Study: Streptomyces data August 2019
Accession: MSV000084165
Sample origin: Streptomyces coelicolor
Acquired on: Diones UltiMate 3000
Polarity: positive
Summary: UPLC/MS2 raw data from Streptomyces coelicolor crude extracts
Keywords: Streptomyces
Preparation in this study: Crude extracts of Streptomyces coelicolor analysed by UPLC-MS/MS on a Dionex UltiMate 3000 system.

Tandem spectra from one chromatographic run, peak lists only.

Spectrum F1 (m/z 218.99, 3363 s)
195.968,3 190.963,58 172.952,100 154.942,18

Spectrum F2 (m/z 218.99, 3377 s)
190.963,51 172.952,100 154.942,26 141.001,4

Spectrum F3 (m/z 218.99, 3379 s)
195.969,4 190.963,58 172.952,100 154.942,17 141.001,3 136.931,3

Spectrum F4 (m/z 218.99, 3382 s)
195.969,6 190.963,60 172.953,100 154.942,24 141.000,3 108.947,3 95.049,5

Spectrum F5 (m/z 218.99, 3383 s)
190.963,65 172.952,100 154.942,18 99.118,4 95.050,3

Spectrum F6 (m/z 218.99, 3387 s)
195.969,5 190.963,61 172.952,100 154.942,16 136.931,3

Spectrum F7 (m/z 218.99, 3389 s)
190.963,53 172.952,100 154.942,20

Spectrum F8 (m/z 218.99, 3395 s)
190.963,67 172.952,100 154.941,25 141.001,7

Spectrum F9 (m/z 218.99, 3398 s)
195.969,4 190.963,68 172.952,100 154.942,24 151.860,3 136.931,4 95.050,5

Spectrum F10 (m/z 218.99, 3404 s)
195.969,4 190.963,59 172.952,100 158.995,3 154.943,19

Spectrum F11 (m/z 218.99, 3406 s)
190.963,63 172.952,100 154.942,18

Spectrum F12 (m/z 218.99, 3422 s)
195.968,4 190.963,55 172.953,100 154.942,24 141.001,4

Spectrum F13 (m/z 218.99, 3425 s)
190.963,58 172.952,100 154.941,21 136.931,5 124.074,3

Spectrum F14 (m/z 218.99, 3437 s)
195.968,3 190.963,66 172.953,100 154.942,20

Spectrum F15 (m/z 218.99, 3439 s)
217.202,3 195.968,3 190.963,71 172.952,100 154.942,24

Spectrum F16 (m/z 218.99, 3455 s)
195.969,5 190.963,55 172.952,100 154.942,15 141.001,3

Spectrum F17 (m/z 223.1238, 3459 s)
223.124,100 191.072,8 187.006,7 160.817,9 149.024,16

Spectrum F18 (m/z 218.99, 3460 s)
190.963,70 172.952,100 154.942,18 136.932,5 122.165,3 113.120,3 55.957,3

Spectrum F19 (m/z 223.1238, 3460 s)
223.123,100 208.100,7 196.113,6 173.965,4 149.024,18 52.954,3

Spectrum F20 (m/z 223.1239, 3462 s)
223.124,100 208.101,5 149.025,17 75.004,4 51.939,4

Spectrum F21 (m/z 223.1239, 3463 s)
223.123,100 196.112,6 149.024,21 110.888,4

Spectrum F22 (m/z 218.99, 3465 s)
203.145,3 195.969,5 190.963,57 172.952,100 154.942,18 136.932,3

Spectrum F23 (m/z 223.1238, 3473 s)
223.124,100 199.997,11 168.068,7 159.119,7 149.023,24 116.960,7

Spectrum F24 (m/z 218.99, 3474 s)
195.968,3 190.963,70 172.952,100 154.941,22 141.001,5 136.932,3 95.050,4

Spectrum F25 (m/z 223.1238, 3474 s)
223.124,100 149.024,28 110.063,6 69.925,6

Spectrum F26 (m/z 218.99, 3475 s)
195.969,6 190.963,62 183.172,3 172.953,100 154.942,25 141.000,4 136.932,7

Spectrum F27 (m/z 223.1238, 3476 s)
223.123,100 199.996,12 196.112,7 176.980,7 176.945,7 149.024,13

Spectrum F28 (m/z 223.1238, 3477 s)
223.123,100 199.997,7 196.112,8 176.946,7 175.906,5 149.023,13 114.041,6 50.991,5

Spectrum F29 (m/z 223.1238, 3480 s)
223.123,100 208.100,7 199.997,7 196.112,6 168.068,9 162.978,5 149.023,18 131.000,5

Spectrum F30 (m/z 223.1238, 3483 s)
223.123,100 208.100,14 199.997,6 196.112,5 176.946,4 168.068,5 149.024,18 134.882,4 123.015,4 66.025,3

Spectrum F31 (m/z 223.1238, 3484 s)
223.123,100 208.100,7 176.821,8 149.024,26 139.093,5 108.896,6 52.925,4

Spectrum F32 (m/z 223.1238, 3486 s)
223.123,100 199.997,7 197.781,6 149.023,12 106.915,6 63.963,5

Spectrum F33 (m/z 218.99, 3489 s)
213.981,3 190.963,62 172.952,100 154.941,25 141.001,4 136.932,4 115.053,3 95.050,4

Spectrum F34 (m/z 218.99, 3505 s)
195.969,5 190.963,63 172.952,100 154.942,25 136.931,4 103.107,3 86.978,3

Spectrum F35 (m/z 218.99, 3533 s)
195.968,6 190.963,52 172.952,100 154.942,22 141.001,4 95.050,4

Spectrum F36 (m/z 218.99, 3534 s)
195.968,5 190.963,56 172.953,100 154.942,22 136.931,5 94.097,3

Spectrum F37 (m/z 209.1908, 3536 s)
209.190,100 153.127,53 135.117,18 125.096,28 109.102,17 107.086,8 95.086,29 85.102,13 84.960,16 83.086,10

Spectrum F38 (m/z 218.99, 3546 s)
190.963,60 172.952,100 154.942,24 141.002,3 136.932,4

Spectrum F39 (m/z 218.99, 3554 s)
195.968,7 190.963,66 177.973,3 172.952,100 161.061,4 154.942,28 141.000,4 138.181,4 95.050,3 89.032,4

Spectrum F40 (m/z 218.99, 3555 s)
213.980,4 195.969,6 190.963,75 172.953,100 154.942,23 141.001,5 136.931,6 95.050,3

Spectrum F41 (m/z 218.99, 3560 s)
190.963,76 190.216,3 172.952,100 170.187,4 154.942,25 141.001,4 136.931,5

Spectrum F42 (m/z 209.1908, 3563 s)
209.190,100 153.127,49 135.117,21 125.096,26 109.102,16 95.086,25 85.102,8 84.961,8 83.086,16 57.071,15

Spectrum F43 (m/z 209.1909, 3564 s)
209.190,100 153.127,44 135.117,17 125.096,22 109.102,5 107.086,5 95.086,26 85.102,11 83.086,15 57.071,10

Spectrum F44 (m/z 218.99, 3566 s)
195.970,4 190.963,73 172.952,100 154.942,25 151.041,3 127.978,3

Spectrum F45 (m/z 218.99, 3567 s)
213.979,3 208.974,3 190.963,59 172.952,100 154.942,19

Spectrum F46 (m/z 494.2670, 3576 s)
421.812,4 295.129,17 256.133,100 251.139,7 214.123,4 211.902,4 202.086,39 198.128,57 188.070,7 144.081,15

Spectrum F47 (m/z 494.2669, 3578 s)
350.042,3 295.130,7 284.696,4 256.133,100 251.140,7 202.086,32 198.128,40 188.070,5 144.081,6 123.002,3

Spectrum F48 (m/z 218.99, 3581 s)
190.963,55 172.952,100 154.942,18

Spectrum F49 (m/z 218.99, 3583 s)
190.963,63 172.952,100 154.942,27 136.932,5 97.927,3 95.050,4

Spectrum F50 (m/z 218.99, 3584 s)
195.968,6 190.963,70 180.212,3 172.952,100 154.942,18 141.001,7 136.932,4

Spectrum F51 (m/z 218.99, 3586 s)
194.869,3 190.963,50 172.952,100 154.942,20 141.000,4 136.931,4

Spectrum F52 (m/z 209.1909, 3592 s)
209.190,100 191.179,5 153.128,34 135.117,21 125.097,28 121.103,5 109.102,6 95.086,21 85.102,6 83.086,16

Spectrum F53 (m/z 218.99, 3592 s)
190.963,63 172.952,100 154.941,21 141.000,4

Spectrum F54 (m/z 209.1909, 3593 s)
209.190,100 191.180,6 153.127,48 135.117,13 125.097,33 121.102,8 102.971,8 95.086,12 85.102,9 84.960,10

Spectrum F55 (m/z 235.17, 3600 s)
235.169,89 211.941,100 193.930,56 193.915,9 188.925,31 179.107,7 80.058,6 68.945,5 60.029,6

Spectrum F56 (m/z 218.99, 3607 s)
190.963,64 172.952,100 154.941,24 141.001,4 121.973,3

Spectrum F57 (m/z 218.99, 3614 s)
190.963,57 172.952,100 154.942,22 141.000,4 136.932,3 67.091,3

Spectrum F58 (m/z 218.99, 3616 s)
190.963,68 172.952,100 154.941,22 136.931,4

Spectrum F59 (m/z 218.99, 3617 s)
195.970,5 190.963,58 172.952,100 154.943,19 141.002,3 136.931,3 135.032,4

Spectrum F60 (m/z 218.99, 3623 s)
190.963,50 172.952,100 154.942,17 141.001,4

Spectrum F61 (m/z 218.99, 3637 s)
195.969,4 190.963,65 172.952,100 154.942,18

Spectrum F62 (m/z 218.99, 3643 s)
190.963,63 172.952,100 154.942,21 136.931,5 78.069,3

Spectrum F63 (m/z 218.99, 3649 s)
195.970,6 190.963,56 172.952,100 154.942,20 141.002,4 129.085,4 67.881,3

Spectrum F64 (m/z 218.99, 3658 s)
213.979,6 202.066,4 195.968,5 190.963,67 189.224,3 172.952,100 154.941,25 136.932,4

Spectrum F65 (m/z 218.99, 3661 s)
195.969,6 190.963,63 172.952,100 154.942,18 141.001,4 136.931,3

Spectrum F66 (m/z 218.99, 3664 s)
195.969,6 190.963,74 177.975,3 172.952,100 154.942,18 147.963,3 141.000,3 136.931,4

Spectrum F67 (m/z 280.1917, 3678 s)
280.191,38 272.899,8 238.180,100 233.922,33 215.937,10 215.913,13 210.922,18 210.187,9 209.052,8 192.912,11

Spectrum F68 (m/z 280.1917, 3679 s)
280.189,56 252.196,7 238.180,100 233.923,37 215.913,13 210.923,29 192.910,12 171.922,11 155.906,7 147.934,7

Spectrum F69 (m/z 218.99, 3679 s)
190.963,63 172.952,100 154.941,20 141.002,3

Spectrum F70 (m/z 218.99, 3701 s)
190.963,57 172.952,100 154.942,20 154.133,3 153.151,3 141.001,4 128.159,4 98.967,3 84.876,3 64.055,3

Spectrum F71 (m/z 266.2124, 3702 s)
266.211,77 249.210,5 249.185,100 221.190,45 203.180,14 193.122,5 177.164,4 147.117,5 121.102,6 95.086,5

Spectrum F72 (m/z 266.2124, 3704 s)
266.211,67 249.185,100 221.190,47 203.180,16 193.122,5 177.164,5 165.128,10 147.117,5 121.102,8 95.086,5

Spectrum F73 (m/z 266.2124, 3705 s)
266.211,75 249.185,100 221.190,59 203.180,16 193.122,5 163.148,5 147.117,9 121.102,5 107.086,5 81.071,5

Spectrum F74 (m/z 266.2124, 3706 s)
266.211,66 249.185,100 221.190,52 203.180,16 193.123,8 147.117,8 133.101,7 121.102,8 97.102,8 95.086,4

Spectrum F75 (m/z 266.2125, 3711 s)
266.211,65 249.185,100 221.190,47 203.179,18 193.123,8 177.164,6 163.148,6 147.117,8 121.101,6 95.086,7

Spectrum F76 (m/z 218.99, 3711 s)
190.963,47 172.952,100 154.942,24 141.001,3 136.931,3

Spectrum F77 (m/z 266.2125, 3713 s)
266.212,70 249.185,100 221.190,48 203.180,16 193.123,6 177.164,7 147.117,6 121.101,7 107.086,7 95.086,7

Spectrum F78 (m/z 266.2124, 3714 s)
266.211,78 249.185,100 221.190,56 203.180,15 177.164,8 165.128,8 163.148,8 147.117,10 121.101,8 95.086,8

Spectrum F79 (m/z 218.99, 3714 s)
190.963,64 172.952,100 154.942,28 141.000,3 136.932,5 100.900,4

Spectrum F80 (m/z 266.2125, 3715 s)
266.211,78 249.185,100 221.190,58 203.180,21 193.123,8 177.164,11 147.117,6 121.101,9 107.086,6 97.102,6

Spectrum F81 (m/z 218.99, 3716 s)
190.963,57 177.975,4 172.952,100 154.942,24 136.932,4

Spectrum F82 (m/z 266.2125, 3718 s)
266.211,76 249.185,100 221.190,52 203.179,17 193.123,10 177.164,11 163.148,6 147.117,10 121.102,10 95.086,7

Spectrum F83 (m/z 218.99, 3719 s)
190.963,58 172.952,100 154.941,23

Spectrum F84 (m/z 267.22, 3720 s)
250.188,68 238.917,43 222.194,26 220.906,100 210.922,8 204.184,9 202.896,13 192.912,9 180.940,6 99.007,5

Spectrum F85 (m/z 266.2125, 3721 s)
266.211,68 249.185,100 221.190,51 203.180,17 193.123,10 177.164,9 163.148,7 147.117,10 121.102,11 95.086,7

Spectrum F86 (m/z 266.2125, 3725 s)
266.211,74 249.185,100 221.190,58 203.180,19 193.124,10 177.164,10 147.118,9 121.101,8 107.086,9 95.086,5

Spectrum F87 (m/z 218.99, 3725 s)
195.969,7 190.963,67 172.953,100 154.942,23 141.000,5 107.050,4

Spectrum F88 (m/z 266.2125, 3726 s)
266.212,83 249.185,100 221.190,50 203.179,23 193.123,5 177.164,14 165.128,5 147.117,11 95.086,5 93.071,4

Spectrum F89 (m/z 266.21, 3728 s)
266.211,66 249.185,100 221.190,48 203.180,14 193.124,5 177.164,6 147.117,7 107.086,5 97.102,7 95.086,7

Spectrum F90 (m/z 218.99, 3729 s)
195.969,12 190.963,61 172.953,100 154.943,16 136.931,5

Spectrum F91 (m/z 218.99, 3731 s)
209.175,4 195.986,4 190.963,56 172.952,100 154.941,24 141.001,4 128.059,3 95.050,6

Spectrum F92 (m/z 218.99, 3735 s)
190.963,57 172.952,100 154.942,24 141.000,5 95.050,4

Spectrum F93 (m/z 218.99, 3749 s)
210.826,3 209.913,3 195.970,4 190.963,71 182.158,3 172.952,100 154.942,20

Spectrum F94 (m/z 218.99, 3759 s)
195.968,4 190.963,63 172.952,100 154.942,25 136.930,3

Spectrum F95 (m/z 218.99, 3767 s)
190.963,54 172.952,100 154.942,14 141.001,4

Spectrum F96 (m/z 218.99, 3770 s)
190.963,62 172.952,100 154.942,21 78.912,3

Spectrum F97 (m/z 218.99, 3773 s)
202.038,4 195.969,6 190.963,74 172.953,100 154.942,18 138.848,5 136.931,5 95.050,4 72.002,3 69.055,4

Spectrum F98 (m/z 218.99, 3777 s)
190.963,62 190.083,4 172.952,100 154.942,25 141.001,6 130.914,3 95.050,4

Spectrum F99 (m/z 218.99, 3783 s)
190.963,53 172.952,100 154.942,20 142.170,3 95.050,5

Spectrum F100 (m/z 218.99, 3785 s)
190.963,61 172.953,100 154.942,23
